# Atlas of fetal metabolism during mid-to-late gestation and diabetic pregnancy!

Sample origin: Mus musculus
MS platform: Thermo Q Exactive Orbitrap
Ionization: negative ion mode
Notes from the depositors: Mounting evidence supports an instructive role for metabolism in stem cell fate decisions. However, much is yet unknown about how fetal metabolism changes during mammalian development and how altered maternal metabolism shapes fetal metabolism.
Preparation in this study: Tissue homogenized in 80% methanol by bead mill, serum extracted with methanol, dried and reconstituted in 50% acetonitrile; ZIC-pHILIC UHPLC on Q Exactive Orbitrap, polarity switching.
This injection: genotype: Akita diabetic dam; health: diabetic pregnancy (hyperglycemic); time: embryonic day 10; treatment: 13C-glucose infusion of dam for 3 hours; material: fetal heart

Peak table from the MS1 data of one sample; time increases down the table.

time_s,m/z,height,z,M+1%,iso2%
825,225.0040,7.8e4,-,-,-
825,240.8900,1.4e4,-,-,-
829,133.0174,5.7e4,-,-,-
829,241.9944,3.9e4,-,-,-
829,148.9611,3.6e4,-,-,-
829,150.9374,1.9e4,-,-,-
832,182.9993,3.5e4,-,-,-
832,184.9525,2.8e4,-,-,-
832,172.9762,1.8e4,-,-,-
836,260.8741,1.7e5,-,-,-
836,118.9413,7.0e4,-,-,-
836,300.8539,1.9e4,-,-,-
836,378.8436,1.7e4,-,-,-
836,278.8720,1.6e4,-,-,-
836,358.8508,1.6e4,-,-,-
836,342.8656,1.5e4,-,-,-
836,322.8484,1.5e4,-,-,-
839,252.9994,8.1e4,-,-,-
839,282.8561,5.1e4,-,-,-
839,146.9202,1.8e4,-,-,-
839,276.8480,1.7e4,-,-,-
839,280.8608,1.5e4,-,-,-
839,240.8962,1.2e4,-,-,-
839,294.8499,1.2e4,-,-,-
843,182.9395,4.8e4,-,-,-
843,380.8327,1.4e4,-,-,-
843,138.9314,1.3e4,-,-,-
846,158.9247,1.4e5,-,-,-
846,358.8384,4.0e4,-,-,-
846,380.8205,2.2e4,-,-,-
846,182.9830,2.0e4,-,-,-
846,356.8053,1.5e4,-,-,-
846,320.8627,1.5e4,-,-,-
846,182.9844,1.4e4,-,-,-
850,340.8403,1.4e5,-,-,-
850,183.0285,9.7e4,-,-,-
850,362.8226,3.8e4,-,-,-
850,180.9888,3.5e4,-,-,-
850,178.9147,2.5e4,-,-,-
850,123.9455,2.4e4,-,-,-
850,384.8047,1.8e4,-,-,-
853,406.9029,6.6e4,-,-,-
853,103.0139,1.3e4,-,-,-
857,142.9624,2.6e4,-,-,-
857,152.9829,1.6e4,-,-,-
857,183.0035,1.4e4,-,-,-
857,388.8540,1.3e4,-,-,-
861,74.9927,7.4e4,-,-,-
864,94.9920,3.1e5,-,-,-
864,90.9703,2.4e5,-,-,-
864,78.9579,3.6e4,-,-,-
864,290.0173,1.6e4,-,-,-
864,330.9226,1.6e4,-,-,-
864,266.0111,1.2e4,-,-,-
868,250.9480,1.9e5,-,-,-
868,407.9024,1.7e4,-,-,-
868,242.9788,1.5e4,-,-,-
868,416.8344,1.3e4,-,-,-
871,154.9466,6.4e4,-,-,-
871,184.9343,3.4e4,-,-,-
871,251.9475,2.1e4,-,-,-
871,313.9316,1.2e4,-,-,-
871,348.8620,1.2e4,-,-,-
875,158.9754,3.1e4,-,-,-
875,188.9541,2.8e4,-,-,-
875,132.9834,2.6e4,-,-,-
875,168.9482,1.7e4,-,-,-
875,76.9902,1.5e4,-,-,-
875,430.8734,1.4e4,-,-,-
875,192.9756,1.4e4,-,-,-
878,328.9255,1.5e5,1,16,-
878,314.8867,8.1e4,-,-,-
878,414.8457,2.5e4,-,-,-
878,392.8646,2.4e4,-,-,-
878,190.9186,2.2e4,-,-,-
878,156.9391,1.9e4,-,-,-
878,238.9487,1.7e4,-,-,-
878,174.9407,1.7e4,-,-,-
878,212.9503,1.5e4,-,-,-
882,140.9648,1.6e5,-,-,-
882,182.9915,1.1e5,-,-,-
882,398.8247,7.0e4,-,-,-
882,235.9537,4.6e4,-,-,-
882,420.8069,2.1e4,-,-,-
882,165.9427,1.9e4,-,-,-
882,214.9336,1.9e4,-,-,-
882,256.9163,1.4e4,-,-,-
886,182.8959,5.6e4,-,-,-
886,336.8689,3.6e4,-,-,-
886,372.8773,2.1e4,-,-,-
886,198.9086,1.9e4,-,-,-
886,252.9443,1.8e4,-,-,-
886,209.8930,1.8e4,-,-,-
886,315.8861,1.4e4,-,-,-
886,231.9152,1.4e4,-,-,-
886,270.8935,1.2e4,-,-,-
889,156.9424,2.4e5,-,-,-
889,172.9698,1.8e5,-,-,-
889,250.0370,7.0e4,-,-,-
889,154.9590,4.6e4,-,-,-
